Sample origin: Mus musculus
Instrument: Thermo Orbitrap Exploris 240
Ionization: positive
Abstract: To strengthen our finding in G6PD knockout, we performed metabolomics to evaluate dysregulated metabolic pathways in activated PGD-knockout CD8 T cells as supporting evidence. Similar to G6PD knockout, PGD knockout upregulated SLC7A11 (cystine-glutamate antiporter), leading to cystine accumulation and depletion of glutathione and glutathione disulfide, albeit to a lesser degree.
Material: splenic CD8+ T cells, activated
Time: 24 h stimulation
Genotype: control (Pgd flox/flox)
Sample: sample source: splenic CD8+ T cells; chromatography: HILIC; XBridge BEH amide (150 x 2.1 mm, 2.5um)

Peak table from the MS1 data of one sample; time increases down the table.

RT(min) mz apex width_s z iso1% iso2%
3.97 225.034 1.1e5 4 - - -
3.97 186.149 9.6e4 7 - - -
3.97 416.286 9.3e4 5 - - -
3.97 251.185 9.1e4 7 - - -
3.97 702.543 8.5e4 6 - - -
3.97 738.543 8.3e4 4 - - -
3.97 128.107 7.6e4 10 - - -
3.97 124.076 6.9e4 6 - - -
3.97 722.512 6.9e4 6 - - -
3.97 325.121 6.8e4 8 - - -
3.97 378.194 6.3e4 24 - - -
3.97 284.331 6.0e4 45 - - -
3.99 792.591 7.7e5 5 1 54 -
3.99 796.622 7.3e5 6 1 53 16
3.99 184.097 7.1e5 6 1 9 -
3.99 864.649 6.9e5 5 1 64 28
3.99 830.570 6.8e5 4 1 51 -
3.99 189.058 6.4e5 5 - - -
3.99 856.586 6.1e5 4 1 62 -
3.99 804.555 5.4e5 5 1 48 -
3.99 766.574 5.4e5 5 1 53 -
3.99 822.602 5.1e5 5 1 55 -
3.99 742.541 4.9e5 6 1 49 -
3.99 820.622 3.9e5 4 1 44 -
3.99 778.540 3.7e5 5 1 50 -
3.99 820.586 3.4e5 5 - - -
3.99 824.617 3.3e5 5 1 47 26
3.99 818.607 3.3e5 4 1 67 -
3.99 716.524 3.0e5 7 1 46 -
3.99 822.638 2.7e5 5 1 52 -
3.99 155.154 2.6e5 4 - - -
3.99 738.508 2.3e5 4 1 59 -
3.99 824.654 1.8e5 12 1 67 28
3.99 818.571 1.4e5 4 1 58 -
3.99 186.125 1.2e5 6 - - -
3.99 690.508 1.2e5 10 - - -
3.99 846.601 1.2e5 4 - - -
3.99 224.095 1.1e5 4 - - -
3.99 272.138 1.1e5 8 - - -
3.99 237.134 9.7e4 5 - - -
3.99 504.338 9.4e4 4 - - -
3.99 850.633 9.0e4 4 - - -
3.99 172.109 8.3e4 5 - - -
3.99 892.681 8.2e4 6 1 58 -
3.99 302.165 6.1e4 7 - - -
4.00 202.078 7.7e5 191 1 16 -
4.00 713.068 6.3e5 4 - - -
4.00 711.071 5.2e5 4 - - -
4.00 715.065 4.8e5 4 - - -
4.00 717.062 2.8e5 3 - - -
4.00 709.074 2.5e5 3 - - -
4.00 177.043 2.4e5 3 - - -
4.00 800.618 2.2e5 8 1 48 -
4.00 179.040 2.1e5 3 - - -
4.00 165.076 1.6e5 5 - - -
4.00 204.113 1.3e5 5 - - -
4.00 742.573 6.2e4 6 - - -
4.00 193.143 5.3e4 42 - - -
4.00 726.509 4.6e4 5 - - -
4.02 744.591 5.1e5 8 1 42 -
4.02 163.133 3.3e5 178 - - -
4.02 299.149 3.2e5 5 - - -
4.02 316.175 1.0e5 4 - - -
4.02 716.560 7.2e4 6 - - -
4.02 175.123 5.4e4 53 - - -
4.02 548.365 5.1e4 6 - - -
4.04 718.575 4.8e5 10 1 45 -
4.04 728.523 1.9e5 12 1 52 -
4.04 146.060 1.3e5 5 - - -
4.04 761.529 7.1e4 6 - - -
4.04 190.148 7.0e4 8 - - -
4.04 191.164 6.3e4 40 - - -
4.04 136.105 4.9e4 29 - - -
4.04 123.964 4.3e4 28 - - -
4.04 149.023 4.1e4 56 - - -
4.05 297.102 1.4e5 6 - - -
4.05 702.508 1.1e5 6 1 36 -
4.05 818.638 1.0e5 11 1 66 -
4.05 216.232 8.2e4 5 - - -
4.05 826.596 8.1e4 11 - - -
4.05 706.497 5.5e4 10 - - -
4.05 154.086 4.3e4 11 - - -
4.07 309.145 1.2e5 6 - - -
4.07 824.581 7.2e4 9 - - -
4.07 690.545 5.5e4 6 - - -
4.07 147.092 5.3e4 37 - - -
4.07 822.566 5.2e4 7 - - -
4.07 308.185 5.2e4 80 - - -
4.07 243.134 4.5e4 11 - - -
4.07 750.591 3.8e4 10 - - -
4.09 692.559 1.6e5 12 1 42 -
4.09 761.543 6.8e4 13 - - -
4.09 201.235 6.2e4 26 - - -
4.09 592.390 4.1e4 6 - - -
4.10 331.109 7.4e5 35 1 15 6
4.10 692.523 5.4e5 9 1 39 14
4.10 617.247 3.6e5 8 - - -
4.10 159.047 2.4e5 25 - - -
4.10 382.216 1.8e5 9 1 22 -
4.10 447.177 6.9e4 6 - - -
